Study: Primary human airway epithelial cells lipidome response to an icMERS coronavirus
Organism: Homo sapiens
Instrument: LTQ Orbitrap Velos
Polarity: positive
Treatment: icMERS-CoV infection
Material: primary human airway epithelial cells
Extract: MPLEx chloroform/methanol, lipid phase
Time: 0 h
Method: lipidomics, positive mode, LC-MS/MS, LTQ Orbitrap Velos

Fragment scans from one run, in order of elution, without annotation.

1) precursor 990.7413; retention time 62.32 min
254.2529 14
258.2245 43
333.1763 11
362.1952 12
378.4011 21
384.2830 26
385.3965 36
386.3073 20
388.4345 12
406.3232 51
407.3741 17
547.5887 43
576.3454 11
595.5683 27
635.6090 11
750.6030 15
759.6704 13
810.7463 12
828.8501 15
883.0597 12
915.0250 36
930.9985 14
932.1858 41
933.0068 34
945.9399 10
954.8721 20
972.9235 100
973.9681 11

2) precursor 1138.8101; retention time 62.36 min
398.4753 73
436.2350 52
466.3561 50
480.2277 24
482.4472 22
498.0427 25
522.3141 54
533.4572 27
534.3984 23
535.4183 34
552.3768 100
556.3676 21
562.2598 40
578.2963 68
589.7021 26
632.0928 24
632.8500 52
651.5991 42
652.8877 32
684.0874 38
747.6490 45
776.5552 27
783.1831 56
812.6890 27
852.7747 19
977.1448 31
1080.0665 49
1120.9158 91

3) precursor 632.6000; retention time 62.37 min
264.2393 13
602.6501 21
614.6553 100
615.4073 4

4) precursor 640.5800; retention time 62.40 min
95.0858 3
106.8934 3
109.1012 4
264.2680 100
265.2692 5
266.2588 4
266.2855 8
282.2782 11
283.2635 11
284.2945 10
292.2991 56
300.2896 5
301.2926 4
360.2347 3
563.3072 4
604.5953 9
622.6074 68

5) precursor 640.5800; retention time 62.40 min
264.3032 19
283.3025 5
292.3437 14
339.3470 22
340.3568 47
341.3380 27
604.7012 8
605.6694 55
621.7791 12
622.7234 100
623.6307 59

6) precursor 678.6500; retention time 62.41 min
184.0730 16
439.2049 3
440.2039 4
509.2757 4
510.2831 10
565.3419 22
566.3460 100
621.4061 7
622.4089 51

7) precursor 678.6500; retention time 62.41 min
566.4088 10
602.6423 3
621.5209 11
622.4728 100
660.6827 8
661.5884 5

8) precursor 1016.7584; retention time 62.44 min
332.1962 8
340.3998 100
357.1421 13
384.3682 13
386.1877 9
392.6607 7
402.2753 6
404.3121 14
410.1419 7
412.1531 21
426.2791 10
427.3176 14
428.2002 11
430.3491 19
450.2757 6
456.2708 15
468.3075 47
706.6639 7
718.6963 6
760.7417 12
899.0955 6
901.0360 7
940.9775 7
959.0004 12
960.9335 7
982.0525 9
998.9041 52
999.9951 19

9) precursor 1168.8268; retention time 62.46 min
289.3204 11
428.3916 15
467.5217 22
487.3819 11
536.5872 11
540.4782 17
557.2642 12
563.4037 11
564.2962 41
566.3201 60
581.2832 24
582.2925 21
600.9673 11
620.3308 11
646.9401 32
682.8483 100
798.8126 17
799.8141 11
844.9130 45
899.8324 24
968.6997 11
1006.0662 20
1006.9333 61
1015.0043 11
1109.2372 42
1133.5209 12
1150.9978 55
1151.9948 15

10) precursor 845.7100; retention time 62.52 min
184.0500 45
659.7601 12
660.7043 100
786.7935 3
827.9468 8

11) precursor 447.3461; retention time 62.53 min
85.1182 19
99.1048 17
141.1352 70
149.0367 7
289.1389 100
307.2318 37
431.0761 6

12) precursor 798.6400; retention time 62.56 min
184.0118 26
617.6938 5
618.7570 16
636.6999 5
657.6541 100
658.4810 3

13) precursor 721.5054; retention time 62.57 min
184.0235 100
185.0915 6
579.6373 5
580.5841 19
702.7367 5
703.7522 9
704.6602 5

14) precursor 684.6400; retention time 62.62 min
149.0445 9
221.0838 13
225.0426 11
239.0945 10
264.2681 12
265.2545 5
266.2840 3
281.0507 4
282.2787 34
283.2820 13
284.2845 5
285.0090 5
295.1034 3
299.0613 6
300.2892 12
301.2922 5
341.0170 18
355.0695 35
359.0280 40
400.9847 4
429.0883 36
475.0047 3
630.6132 5
648.6227 22
666.6339 100

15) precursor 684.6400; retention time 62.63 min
341.0936 3
355.1266 5
429.1538 25
430.1598 7
648.7653 10
665.7912 6
666.7532 100

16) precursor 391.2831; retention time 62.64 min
113.1276 31
149.0459 100
167.0258 21
261.1741 14
279.1800 84
279.9427 3
292.3331 27
293.3548 15
294.3141 6
373.3146 6

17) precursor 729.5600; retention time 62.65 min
184.0732 12
292.2979 4
338.2786 3
339.2888 100
340.2923 99
365.3030 13
366.3077 18
390.2757 18
391.2784 15

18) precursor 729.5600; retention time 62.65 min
339.2728 22
340.2781 17
364.2580 15
365.2763 12
366.2871 4
390.3006 100
391.2603 75
392.2059 6
710.6392 9
711.6418 23

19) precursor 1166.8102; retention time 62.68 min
402.3452 10
442.2682 14
484.1447 10
490.6812 21
503.3608 11
522.4752 13
538.1821 10
540.4544 23
546.4738 14
556.3958 43
563.4550 27
564.3366 72
566.5245 10
578.3663 12
580.2970 42
582.3207 49
583.2052 10
606.2936 11
662.7759 16
680.9263 15
806.8713 10
953.3298 14
984.0178 21
1063.8530 12
1090.6118 16
1106.1501 12
1110.9681 20
1149.0596 100

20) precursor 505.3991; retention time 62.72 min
151.1139 5
211.2308 3
239.2221 6
253.2781 3
281.2086 3
283.0255 8
323.2634 5
343.0975 6
364.3297 7
417.2150 6
421.3365 3
431.4315 5
445.5216 5
446.3678 4
447.4325 9
449.5382 6
487.4853 100
488.2958 8
496.9714 5

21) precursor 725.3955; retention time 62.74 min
333.3508 23
340.0145 23
351.3663 100
707.2992 5
708.3748 49

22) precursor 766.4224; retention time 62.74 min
95.0854 8
97.0643 5
102.1262 5
120.9661 29
146.9812 12
152.0246 5
164.0079 49
173.1309 5
184.0731 28
252.2687 9
264.2683 100
265.2486 7
266.2839 11
267.2865 10
282.2791 8
292.3003 24
293.3042 17
294.3147 17
295.3189 6
333.3511 5
377.3053 21
413.2439 6
423.4646 5
603.5256 12
625.5105 20
668.4836 12
707.4963 8
723.5308 22

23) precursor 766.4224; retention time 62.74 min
184.0403 5
264.2774 23
266.2996 3
320.3430 3
377.4077 4
386.3967 4
390.4088 21
392.3917 3
404.3853 7
414.4150 4
466.4581 10
586.6318 33
588.7544 5
603.8119 5
604.7589 19
605.6698 7
616.5719 5
625.6641 28
642.1164 3
643.7336 6
668.6387 11
706.8267 5
707.5962 23
722.8483 5
723.6312 100
747.9902 7
748.8561 21
749.6522 19

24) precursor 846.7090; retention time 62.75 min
184.0195 26
185.1241 6
660.7028 6
661.7433 16
662.7024 100
664.7598 3
684.7449 11
685.7152 84
686.7152 4
706.8624 5
749.7297 4
787.7062 4
788.7319 30
789.8015 3
804.7322 8
829.8041 8

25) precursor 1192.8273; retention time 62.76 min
377.3840 17
402.8942 25
564.4399 17
569.4294 16
579.4667 26
582.2971 36
583.4722 21
588.5242 28
590.7726 31
606.0292 52
607.1216 31
608.4720 26
617.3524 18
687.8072 16
688.8713 41
755.3726 15
824.6241 23
848.9601 21
857.9211 19
926.9615 32
977.9567 23
1030.2443 100
1031.0105 96
1115.6396 20
1117.0632 19
1157.4076 35
1174.9784 82
1175.7821 29

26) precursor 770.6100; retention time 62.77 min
184.0832 17
378.3726 6
381.4042 12
390.3530 44
393.3793 3
404.3283 11
406.3582 3
432.3759 3
629.6736 100
711.6421 9
752.7131 12

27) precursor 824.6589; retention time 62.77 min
184.0435 36
644.7659 5
683.0475 4
683.7158 100
765.6680 13
781.7043 5

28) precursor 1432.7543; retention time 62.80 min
475.1844 27
549.5463 100
835.3793 100
840.0334 86
871.0963 88
871.7195 33
984.2228 70
1135.4885 92
1229.0754 34
1326.4873 23
1373.2852 74
1415.5979 77

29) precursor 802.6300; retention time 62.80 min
184.1083 35
659.6921 7
660.7582 12
661.6954 100

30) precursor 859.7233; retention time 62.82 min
184.0068 100
673.6458 4
674.7089 36
800.7012 4
801.7694 13
841.9221 15

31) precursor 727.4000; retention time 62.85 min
334.3792 17
340.0661 25
341.1454 19
342.0411 21
351.3719 100
352.4102 74
353.3937 54
364.4340 4
708.4054 11
709.4824 43
710.4664 76

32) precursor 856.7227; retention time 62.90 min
184.0729 100
185.0764 14
673.6241 4
676.6577 10

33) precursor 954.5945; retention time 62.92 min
117.0700 7
184.0728 50
203.1642 6
221.9136 6
252.1735 13
262.2663 5
264.2665 15
299.1804 7
350.1510 100
378.1817 41
441.2174 6
453.7526 6
463.9206 6
468.4316 6
577.0051 6
697.9644 6
785.2673 6
914.6376 6

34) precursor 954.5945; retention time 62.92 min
252.2119 20
325.1977 7
350.2029 100
364.1530 13
366.2331 10
378.2598 38
379.0898 7
392.2138 14
393.2130 15
395.1632 9
406.1680 7
533.3416 7
585.7032 18
603.6498 15
605.5930 8
612.7084 11
630.6729 17
673.6699 7
741.5388 11
823.9948 9
835.0061 9
837.7672 7
859.7429 26
867.1002 7
894.7323 27
936.1094 31
936.9484 69
937.9260 16

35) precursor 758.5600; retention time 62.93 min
184.0781 62
364.2958 6
365.3853 12
366.3619 10
367.4073 6
390.4250 8
391.3629 13
392.3568 25
393.3611 26
394.3547 18
419.4030 3
420.3648 4
617.6820 100
618.3732 4
740.7268 13

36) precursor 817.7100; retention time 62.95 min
184.0806 100
185.0522 18
186.0595 5
632.6830 15
799.8588 13

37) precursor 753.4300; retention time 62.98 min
362.3534 4
363.3136 28
364.3446 28
365.3351 4
386.2570 7
390.2997 100
391.3149 96
392.4080 9
414.3434 8
453.5058 4
454.4477 4
459.2786 4
480.5328 6
578.6951 3
611.7115 4
612.7673 11
628.8068 22
629.7466 15
655.6893 8
694.6726 6
695.7173 4
709.6157 70
710.6726 92
711.5590 4
734.6909 7
735.7502 50
736.6565 5
744.5037 3

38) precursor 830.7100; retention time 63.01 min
184.0203 23
184.9881 4
645.6768 12
668.7140 100
689.6744 7
787.7302 14
812.7670 8

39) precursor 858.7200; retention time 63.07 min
184.0933 59
185.0531 10
659.8075 3
673.7389 100
678.7585 3
694.8005 8
695.7926 17
696.7947 67
799.8839 7
800.7979 16
840.8325 45

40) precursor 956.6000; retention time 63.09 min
184.0729 4
252.2681 13
264.2680 100
282.2785 12
614.6204 3
616.6371 7
632.6331 5

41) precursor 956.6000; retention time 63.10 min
264.2207 51
350.1862 3
351.1834 3
356.0497 3
368.4196 5
561.6161 6
602.6720 6
613.7300 3
614.6851 93
616.6648 17
632.6903 100
794.8389 15
938.8959 9

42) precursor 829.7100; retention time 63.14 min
184.0290 100
185.0056 23
186.0190 6
644.6661 5
688.7255 13
770.5923 7
811.8027 29

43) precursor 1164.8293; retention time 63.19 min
370.3810 11
436.2576 13
480.5127 10
533.9056 9
562.2454 50
573.4060 10
576.3909 33
577.4930 14
578.3663 28
580.3746 13
588.5114 14
600.6249 15
650.5394 9
659.1127 22
660.8468 32
678.2456 12
678.8478 100
797.5590 10
840.7646 13
908.7908 15
962.6547 10
965.0741 11
999.8563 9
1002.8895 69
1115.1091 9
1120.9319 13
1122.4166 11
1147.2214 87

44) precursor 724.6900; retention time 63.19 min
263.2604 4
333.3105 30
340.0619 28
351.3455 100
666.7371 4
681.6266 5
706.1121 3
707.1754 16
708.4299 44

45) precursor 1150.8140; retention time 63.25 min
501.7032 14
520.3955 24
522.4722 100
524.4915 15
536.1572 30
540.3606 26
546.3790 36
547.3635 29
548.3463 50
559.3490 20
562.3918 19
564.4186 27
606.8843 18
645.0518 18
645.7842 44
646.8785 51
648.7833 34
662.7787 29
663.8618 49
664.7611 63
807.8021 15
891.3593 24
987.1667 14
988.9104 24
1026.7367 25
1089.6072 20
1107.5615 14
1133.1807 64

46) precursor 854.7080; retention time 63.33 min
184.1234 19
713.7626 4
767.5089 4
794.6936 9
795.6913 100
796.6082 5
836.7950 8
837.6851 3

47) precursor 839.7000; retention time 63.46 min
184.0400 96
184.8578 4
632.7505 3
656.7338 18
657.7749 7
658.8422 14
659.7404 24
661.8816 4
677.8630 8
697.8647 4
698.7871 40
752.7183 4
762.7036 4
779.7200 9
780.6847 100
781.6262 5
792.7333 8
821.7623 26

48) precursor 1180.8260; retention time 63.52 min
298.1578 14
325.1444 31
339.2936 19
416.0129 12
456.4026 13
468.2867 15
522.5072 17
524.4707 20
566.4253 25
567.5002 12
568.3389 20
576.3913 47
577.3412 22
578.3645 44
580.4429 32
592.3698 21
593.0817 15
594.4202 25
604.4362 16
619.7117 16
664.4509 22
676.7280 20
694.9312 56
762.9683 16
856.9697 21
1019.0961 34
1120.9424 16
1163.2455 100

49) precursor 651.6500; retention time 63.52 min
95.0845 13
103.0112 10
106.8912 15
123.0631 11
130.8929 10
150.1044 9
207.7679 11
252.8234 10
253.2704 15
264.2677 48
265.2710 100
266.2709 43
267.2648 13
267.7299 10
282.2799 39
283.2822 59
284.2853 30
300.2883 35
301.2926 61
302.2958 54
356.3383 11
465.3560 12
497.7478 11
535.9551 13
624.0541 11
633.6304 97

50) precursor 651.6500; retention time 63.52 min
265.2613 15
266.3004 7
282.2986 14
283.3243 17
300.3206 15
301.3702 19
302.3396 12
368.3920 4
392.4727 4
409.4931 4
410.4806 7
593.0837 4
593.7113 54
614.6929 5
615.7476 4
621.8075 4
632.6859 52
633.7088 100
634.6362 18

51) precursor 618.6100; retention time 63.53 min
250.2348 4
251.2450 4
252.2617 6
264.2584 22
265.2812 31
266.2704 15
588.7048 17
600.0580 5
600.6813 100
601.5186 3
